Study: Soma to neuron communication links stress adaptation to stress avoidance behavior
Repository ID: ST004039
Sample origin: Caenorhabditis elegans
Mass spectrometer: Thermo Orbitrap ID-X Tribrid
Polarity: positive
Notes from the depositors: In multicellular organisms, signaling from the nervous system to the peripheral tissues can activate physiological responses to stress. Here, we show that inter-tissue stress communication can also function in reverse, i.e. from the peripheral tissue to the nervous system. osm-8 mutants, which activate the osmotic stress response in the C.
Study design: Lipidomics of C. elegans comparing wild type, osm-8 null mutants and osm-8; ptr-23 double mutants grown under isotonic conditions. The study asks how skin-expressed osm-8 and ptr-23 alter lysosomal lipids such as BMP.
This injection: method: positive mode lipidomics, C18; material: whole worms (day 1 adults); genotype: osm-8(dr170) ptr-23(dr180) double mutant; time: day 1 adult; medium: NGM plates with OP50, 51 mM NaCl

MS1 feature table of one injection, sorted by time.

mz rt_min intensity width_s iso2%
520.8169 2.35 1.9e5 14 -
532.3384 2.35 1.8e5 11 -
636.3867 2.35 1.6e5 15 -
730.4287 2.35 1.6e5 23 -
502.2926 2.37 1.5e6 8 -
706.4078 2.37 9.9e5 18 12
410.3475 2.40 9.4e5 17 -
682.4077 2.40 5.7e5 29 -
642.3767 2.40 5.6e5 27 -
504.3061 2.40 3.6e5 11 -
415.3029 2.40 2.2e5 15 -
689.9633 2.40 1.9e5 32 -
739.9714 2.40 1.9e5 33 -
366.3213 2.42 8.2e5 17 -
371.2767 2.42 3.8e5 17 -
393.3210 2.42 2.1e5 18 -
349.2948 2.45 9.5e5 17 -
513.8090 2.45 4.6e5 6 -
337.2737 2.45 4.3e5 11 -
674.4025 2.45 3.9e5 14 -
500.2749 2.45 3.5e5 8 -
1026.6105 2.45 3.1e5 11 -
394.3525 2.45 2.3e5 23 -
906.5117 2.45 2.2e5 114 -
480.2802 2.45 1.6e5 76 -
272.2947 2.47 7.6e5 9 -
581.3795 2.47 2.4e5 8 -
476.3117 2.47 2.0e5 9 -
520.3124 2.47 1.6e5 62 -
396.2226 2.47 1.6e5 144 -
296.2583 2.50 1.0e6 11 -
542.3216 2.50 8.8e5 11 -
327.2504 2.50 5.8e5 14 -
923.5101 2.50 1.6e5 73 -
322.2951 2.52 5.7e5 15 -
350.3264 2.52 4.2e5 17 -
406.2797 2.52 1.8e5 120 -
440.2771 2.55 1.0e6 8 -
580.3602 2.55 4.3e5 17 -
258.2216 2.55 2.7e5 12 -
390.2122 2.55 2.1e5 315 -
644.4941 2.55 1.8e5 21 -
656.3913 2.55 1.6e5 14 -
408.2590 2.57 3.5e5 115 -
261.2423 2.57 2.8e5 17 -
502.2740 2.57 2.5e5 15 -
842.4529 2.57 2.4e5 9 -
678.4783 2.57 2.3e5 12 -
365.3049 2.57 1.6e5 73 -
326.3781 2.60 8.0e5 11 -
372.3471 2.60 7.1e5 14 -
622.3710 2.60 4.2e5 9 -
655.3980 2.60 3.2e5 30 -
756.4441 2.60 2.2e5 24 -
692.4134 2.60 2.2e5 9 -
556.4418 2.62 4.0e5 21 -
394.3292 2.62 2.7e5 12 -
634.4523 2.62 2.6e5 12 -
354.3367 2.62 2.2e5 18 -
600.4680 2.65 2.6e5 20 -
462.2695 2.65 2.3e5 305 -
618.3762 2.67 8.7e5 26 -
590.4261 2.67 3.5e5 14 -
300.1805 2.67 2.4e5 318 -
327.3813 2.67 2.1e5 9 -
403.2325 2.67 1.6e5 44 -
432.2954 2.70 2.9e5 59 -
450.3575 2.70 2.6e5 9 -
684.3866 2.70 2.1e5 30 -
284.3311 2.70 2.1e5 9 -
724.4185 2.70 1.8e5 21 -
350.2901 2.70 1.7e5 11 -
346.2223 2.72 5.6e5 316 -
506.2867 2.72 5.4e5 8 -
1334.8934 2.72 4.4e5 15 37
546.3997 2.72 3.8e5 15 -
564.2950 2.72 3.4e5 8 -
592.3268 2.72 2.2e5 11 -
1165.7465 2.75 1.2e6 15 -
306.2402 2.75 7.6e5 12 -
445.6360 2.75 7.0e5 17 -
346.2739 2.75 6.8e5 12 -
468.3893 2.75 6.7e5 23 -
662.4027 2.75 4.9e5 14 -
502.3737 2.75 3.7e5 14 -
389.2537 2.75 3.3e5 15 -
571.3264 2.75 2.8e5 17 -
700.4181 2.75 2.6e5 24 -
515.3835 2.75 1.9e5 8 -
512.4155 2.78 4.8e5 23 -
368.2561 2.78 1.6e5 9 -
325.2736 2.80 7.9e5 8 -
424.3631 2.80 7.6e5 24 -
488.2745 2.80 3.7e5 6 -
764.4329 2.80 1.9e5 12 -
504.3081 2.83 1.8e6 8 -
644.3923 2.83 6.6e5 27 -
594.3762 2.83 3.5e5 11 -
660.3868 2.83 3.0e5 29 -
281.2474 2.83 2.6e5 114 -
429.3184 2.83 2.4e5 23 -
458.3475 2.83 2.4e5 17 -
694.4073 2.83 2.3e5 20 -
908.6203 2.83 1.8e5 6 -
714.4337 2.83 1.6e5 18 -
530.3215 2.85 1.6e6 9 -
363.3104 2.85 5.0e5 24 -
568.3372 2.85 3.2e5 11 -
297.2787 2.85 2.0e5 32 -
702.5357 2.85 1.8e5 27 -
904.5182 2.85 1.7e5 23 -
307.2631 2.88 3.4e5 27 -
592.3598 2.88 3.1e5 15 -
414.3213 2.88 1.9e5 49 -
608.3927 2.88 1.9e5 11 -
400.3420 2.90 1.3e6 9 -
309.2787 2.90 6.7e5 30 -
786.5030 2.90 5.7e5 11 35
380.3369 2.90 5.5e5 23 -
336.3108 2.90 3.5e5 26 -
644.3751 2.90 2.2e5 6 -
327.3369 2.90 1.6e5 6 -
402.3575 2.93 1.0e6 11 -
272.2583 2.93 8.7e5 11 -
570.8247 2.93 4.0e5 6 -
579.2746 2.93 3.4e5 17 -
610.3709 2.93 2.4e5 14 -
393.7549 2.93 2.4e5 9 -
385.2924 2.93 2.2e5 27 -
506.2961 2.93 2.0e5 35 -
441.2998 2.93 2.0e5 32 -
506.3327 2.93 1.7e5 70 -
322.2739 2.95 1.2e6 12 -
457.3997 2.95 5.7e5 9 -
694.4286 2.95 4.5e5 11 -
708.4237 2.95 4.1e5 33 62
614.4837 2.95 4.0e5 23 -
364.3420 2.95 3.4e5 21 -
658.5098 2.95 2.5e5 26 -
636.3867 2.98 9.7e5 8 -
341.2660 2.98 3.1e5 23 -
732.4231 2.98 1.6e5 20 -
606.3763 3.00 1.5e6 17 -
319.2842 3.00 1.1e6 21 -
670.4076 3.00 3.6e5 26 -
423.2197 3.00 3.2e5 15 -
488.2740 3.00 2.6e5 6 -
615.3460 3.03 7.7e5 18 -
570.4574 3.03 6.8e5 20 -
492.3241 3.03 5.8e5 8 -
746.4396 3.03 4.0e5 15 -
732.4443 3.03 3.4e5 11 59
526.4311 3.05 9.2e5 23 -
454.2927 3.05 6.5e5 8 -
534.3542 3.05 2.0e5 9 -
692.4127 3.05 1.6e5 21 -
702.9530 3.08 7.2e5 12 -
557.2926 3.08 6.4e5 15 -
1335.8964 3.08 3.5e5 14 -
468.9712 3.08 3.4e5 14 -
494.2867 3.08 3.2e5 6 -
787.5263 3.08 3.1e5 18 -
275.2580 3.10 3.5e5 24 -
370.3679 3.10 3.0e5 8 -
525.3534 3.10 2.3e5 26 -
1165.7467 3.13 1.7e6 9 25
482.4050 3.13 1.1e6 23 -
527.4346 3.13 2.7e5 21 -
518.3216 3.13 2.3e5 9 -
389.5882 3.13 2.2e5 14 -
676.4181 3.15 1.0e6 14 -
703.4546 3.15 6.7e5 12 -
270.2791 3.15 2.5e5 9 -
1404.8987 3.15 2.4e5 11 -
487.3608 3.15 2.1e5 23 -
311.2944 3.18 5.2e5 67 -
443.3342 3.18 4.0e5 23 -
755.4690 3.18 3.3e5 6 -
320.2558 3.18 1.8e5 9 -
622.4085 3.18 1.8e5 12 -
438.3788 3.21 1.4e6 20 -
394.2434 3.21 1.8e5 144 -
339.2892 3.23 1.7e6 9 -
502.2903 3.23 7.7e5 8 -
684.4232 3.23 6.9e5 26 -
959.6096 3.23 4.8e5 6 -
1001.6565 3.23 4.2e5 8 -
661.4268 3.23 2.1e5 17 -
1008.6999 3.26 8.1e5 8 -
608.3925 3.26 8.1e5 11 -
744.4445 3.26 2.6e5 11 -
1018.5818 3.26 2.2e5 9 -
332.8716 3.26 2.1e5 9 -
301.1645 3.26 2.0e5 255 -
901.4183 3.26 2.0e5 8 -
633.3821 3.26 2.0e5 8 -
316.2845 3.26 1.9e5 9 -
544.3372 3.28 1.9e6 11 -
1050.7469 3.28 1.3e6 6 -
896.4632 3.28 1.0e6 8 -
1043.7033 3.28 4.4e5 6 -
696.4234 3.28 2.8e5 23 -
360.3623 3.28 2.7e5 6 -
916.5181 3.28 2.3e5 27 -
580.4080 3.28 2.3e5 8 -
378.3294 3.28 2.1e5 23 -
1057.7908 3.31 1.5e6 8 13
394.3526 3.31 1.2e6 20 -
529.4199 3.31 5.9e5 8 -
587.4524 3.31 5.2e5 9 -
594.3763 3.31 4.2e5 15 -
522.3286 3.31 2.7e5 15 -
734.4595 3.31 2.7e5 12 -
550.3751 3.31 2.3e5 9 -
527.3867 3.31 2.1e5 6 -
648.3868 3.33 5.9e5 14 -
758.4595 3.33 5.1e5 12 -
919.5366 3.33 1.6e5 52 -
316.3209 3.33 1.6e5 11 -
414.3577 3.36 1.4e6 8 -
350.3265 3.36 1.0e6 20 -
624.3869 3.36 7.8e5 9 -
786.5036 3.36 7.4e5 8 37
708.4444 3.36 5.3e5 12 -
632.3919 3.36 4.6e5 29 -
478.3011 3.36 1.8e5 74 -
452.3732 3.36 1.6e5 6 -
377.3261 3.38 7.1e5 21 -
286.2740 3.38 2.6e5 8 -
422.3839 3.38 2.2e5 20 -
642.4941 3.38 1.7e5 8 -
355.2820 3.41 3.9e5 18 -
508.3394 3.41 3.1e5 9 -
642.3743 3.41 2.9e5 12 -
688.4181 3.41 2.9e5 14 -
344.3159 3.41 2.4e5 6 -
936.5433 3.41 1.8e5 41 -
588.3774 3.41 1.8e5 12 -
289.2737 3.43 8.1e5 17 21
702.4339 3.43 8.0e5 12 -
658.4078 3.43 6.8e5 21 -
502.2907 3.43 4.5e5 6 -
378.3577 3.43 4.3e5 18 -
714.4342 3.43 3.1e5 15 -
393.3363 3.43 3.0e5 26 -
901.5263 3.43 2.3e5 59 -
306.3002 3.43 2.2e5 15 -
323.2945 3.43 2.1e5 55 -
770.4596 3.43 2.0e5 29 -
311.2565 3.43 1.8e5 20 -
369.2268 3.43 1.8e5 76 -
678.4338 3.46 4.4e5 8 -
367.2843 3.46 2.8e5 8 -
310.2741 3.46 2.4e5 8 -
718.4654 3.46 2.3e5 9 -
333.2999 3.49 1.7e6 20 13
462.3789 3.49 1.7e6 11 -
434.3476 3.49 1.0e6 9 -
506.3236 3.49 1.0e6 9 -
265.2526 3.49 4.5e5 9 -
425.7748 3.49 4.2e5 9 -
739.9714 3.49 3.9e5 5 -
475.3741 3.49 3.5e5 8 -
918.5335 3.49 3.5e5 50 -
336.3261 3.49 2.8e5 12 -
460.3632 3.49 2.6e5 11 -
410.3630 3.49 2.2e5 20 -
555.0383 3.49 1.7e5 15 -
588.0431 3.49 1.6e5 20 -
548.3709 3.51 1.5e6 8 -
617.3561 3.51 1.2e6 9 31
716.4497 3.51 8.6e5 9 -
324.2897 3.51 6.7e5 6 -
710.4390 3.51 6.6e5 14 -
655.3982 3.51 4.0e5 8 -
746.9794 3.51 3.3e5 15 -
934.5284 3.51 3.2e5 43 -
924.5215 3.51 2.9e5 26 -
650.4405 3.51 2.9e5 5 -
379.2158 3.51 2.6e5 158 -
563.3508 3.51 2.4e5 6 -
844.4971 3.51 2.3e5 26 -
662.9078 3.51 2.3e5 12 -
772.4552 3.51 2.0e5 8 -
802.4860 3.51 1.7e5 20 -
589.3272 3.54 1.4e6 9 -
439.3894 3.54 1.1e6 8 -
337.2737 3.54 3.9e5 23 -
926.5385 3.54 3.1e5 35 -
532.3381 3.54 3.1e5 8 -
872.5288 3.54 3.1e5 40 -
831.5530 3.54 2.8e5 20 -
636.3870 3.54 2.6e5 12 -
881.5599 3.54 2.5e5 18 -
748.4553 3.54 2.2e5 14 -
1323.8055 3.54 2.0e5 9 -
816.4812 3.54 2.0e5 27 -
397.3310 3.54 1.9e5 67 -
882.5126 3.54 1.9e5 97 -
638.4032 3.54 1.9e5 12 -
920.5480 3.54 1.7e5 58 -
352.3210 3.56 1.0e6 11 -
618.3784 3.56 8.0e5 9 -
796.9873 3.56 6.1e5 12 -
900.5229 3.56 4.8e5 49 -
531.6607 3.56 3.6e5 8 -
908.5277 3.56 3.1e5 27 -
415.3205 3.56 2.9e5 6 -
848.5075 3.56 2.9e5 21 -
722.4600 3.56 2.9e5 8 -
398.3628 3.56 1.7e5 35 -
648.4238 3.59 1.9e6 11 -
666.4348 3.59 3.8e5 12 -
888.5237 3.59 3.6e5 35 -
464.3580 3.59 3.3e5 6 -
867.5208 3.59 3.3e5 40 -
446.3476 3.59 3.2e5 8 -
275.2580 3.59 3.1e5 8 -
786.4704 3.59 3.1e5 6 -
746.4600 3.59 3.0e5 12 -
846.5130 3.59 2.7e5 30 -
451.3025 3.59 2.2e5 6 -
411.3106 3.59 2.2e5 9 -
824.5071 3.59 2.2e5 36 -
843.5204 3.59 2.1e5 43 -
480.3893 3.59 1.6e5 9 -
664.4192 3.61 1.3e6 8 -
650.4028 3.61 1.0e6 6 -
608.3924 3.61 8.5e5 12 -
886.5438 3.61 7.2e5 38 -
712.4144 3.61 5.9e5 11 -
903.5421 3.61 5.6e5 33 -
748.4758 3.61 4.2e5 9 -
910.5434 3.61 2.7e5 29 -
1423.8212 3.61 2.6e5 6 -
337.3100 3.61 2.6e5 17 -
870.5125 3.61 2.6e5 38 -
742.4655 3.61 2.2e5 26 -
456.4046 3.61 1.9e5 67 -
407.3518 3.61 1.9e5 8 -
670.4055 3.61 1.9e5 8 -
852.5022 3.61 1.6e5 24 -
774.4913 3.61 1.6e5 18 -
447.3104 3.64 9.9e5 8 -
892.5323 3.64 8.5e5 44 -
884.5281 3.64 6.6e5 43 -
604.3610 3.64 6.1e5 9 -
891.5200 3.64 5.2e5 29 -
854.5177 3.64 3.1e5 29 -
614.4838 3.64 3.0e5 40 -
810.4921 3.64 2.9e5 18 -
381.3361 3.64 2.6e5 35 -
836.5076 3.64 2.2e5 18 -
580.3603 3.64 2.1e5 11 -
744.4441 3.64 1.9e5 12 -
873.5091 3.64 1.7e5 53 -
788.4706 3.64 1.6e5 38 -
540.0288 3.66 1.6e6 12 -
724.4553 3.66 5.4e5 11 -
619.7462 3.66 5.4e5 11 -
929.1154 3.66 4.1e5 9 -
452.3945 3.66 3.3e5 50 -
405.2738 3.66 2.8e5 17 -
312.3624 3.66 2.4e5 8 -
932.5492 3.66 2.2e5 23 -
426.3942 3.66 2.2e5 52 -
658.5099 3.66 2.1e5 38 -
436.3632 3.66 2.0e5 6 -
465.3132 3.66 1.8e5 9 -
498.4153 3.66 1.6e5 26 -
868.5330 3.69 1.2e6 44 -
483.6466 3.69 1.2e6 14 -
690.4339 3.69 1.1e6 9 -
902.5386 3.69 1.1e6 32 -
844.5350 3.69 8.5e5 37 -
563.3641 3.69 8.3e5 6 -
874.5223 3.69 8.2e5 23 -
726.4710 3.69 7.8e5 14 -
894.5485 3.69 7.4e5 40 -
887.5472 3.69 4.6e5 36 -
604.3999 3.69 2.3e5 12 -
675.4427 3.69 2.1e5 21 -
728.4498 3.69 2.1e5 29 -
630.3762 3.69 2.0e5 17 -
674.4022 3.69 1.9e5 11 -
706.4287 3.69 1.8e5 32 -
829.5056 3.69 1.7e5 55 -
850.5225 3.71 9.1e5 18 -
812.5072 3.71 5.4e5 23 -
904.5539 3.71 4.8e5 52 -
842.5174 3.71 3.8e5 36 -
438.3939 3.71 2.7e5 14 -
860.5277 3.71 2.6e5 26 -
708.4210 3.71 2.4e5 12 -
744.4794 3.71 2.2e5 11 -
405.5242 3.71 2.2e5 17 -
774.4684 3.71 2.1e5 14 -
786.4911 3.71 1.9e5 30 -
600.4682 3.71 1.7e5 56 -
818.5177 3.71 1.7e5 35 -
